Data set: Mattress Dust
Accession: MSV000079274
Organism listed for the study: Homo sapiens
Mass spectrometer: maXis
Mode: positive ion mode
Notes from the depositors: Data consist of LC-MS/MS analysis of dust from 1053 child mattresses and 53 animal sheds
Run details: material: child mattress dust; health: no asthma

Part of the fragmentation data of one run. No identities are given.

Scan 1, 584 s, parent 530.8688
Mass	131.071	133.087	144.077	146.094	166.090	177.112	178.117	188.101	221.140	243.119	265.169	289.160	333.183	377.212	414.291	421.238	525.280	529.364
rel_int	272	906	767	435	569	584	312	632	496	282	310	380	523	999	378	310	629	543

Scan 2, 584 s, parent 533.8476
Mass	133.088	144.077	166.087	177.110	333.189	377.215	378.215	533.849
rel_int	105	160	84	78	56	60	66	999

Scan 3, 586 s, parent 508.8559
Mass	102.067	133.086	144.075	166.088	177.111	221.135	265.159	289.160	333.184	377.210	378.226	427.343	441.325	481.260
rel_int	405	973	767	523	999	597	526	335	411	976	359	520	402	317

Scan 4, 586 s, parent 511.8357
Mass	133.084	144.077	166.087	177.109	377.213	397.264	511.835
rel_int	97	121	129	110	87	103	999

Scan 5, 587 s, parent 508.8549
Mass	133.086	144.075	166.087	177.110	333.183	481.252
rel_int	999	604	506	682	322	298

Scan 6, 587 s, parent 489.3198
Mass	133.085	144.074	166.088	177.110	221.136	333.184	419.219	471.322	481.256	487.363	489.319
rel_int	102	37	78	92	41	47	37	37	52	49	999

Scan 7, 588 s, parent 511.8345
Mass	133.085	144.077	177.108	333.184	511.835
rel_int	155	183	252	177	999

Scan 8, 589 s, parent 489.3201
Mass	133.086	144.073	166.089	177.111	289.167	421.234	481.257	486.315	487.364	489.320
rel_int	125	74	128	99	67	74	123	86	55	999

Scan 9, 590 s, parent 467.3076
Mass	133.085	144.077	177.112	333.186	377.212	411.219	437.232	467.307
rel_int	49	51	113	38	61	50	48	999

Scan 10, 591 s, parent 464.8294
Mass	133.084	144.076	177.109	377.216
rel_int	818	999	560	802

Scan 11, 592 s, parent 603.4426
Mass	603.443
rel_int	999

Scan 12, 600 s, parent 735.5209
Mass	735.520
rel_int	999
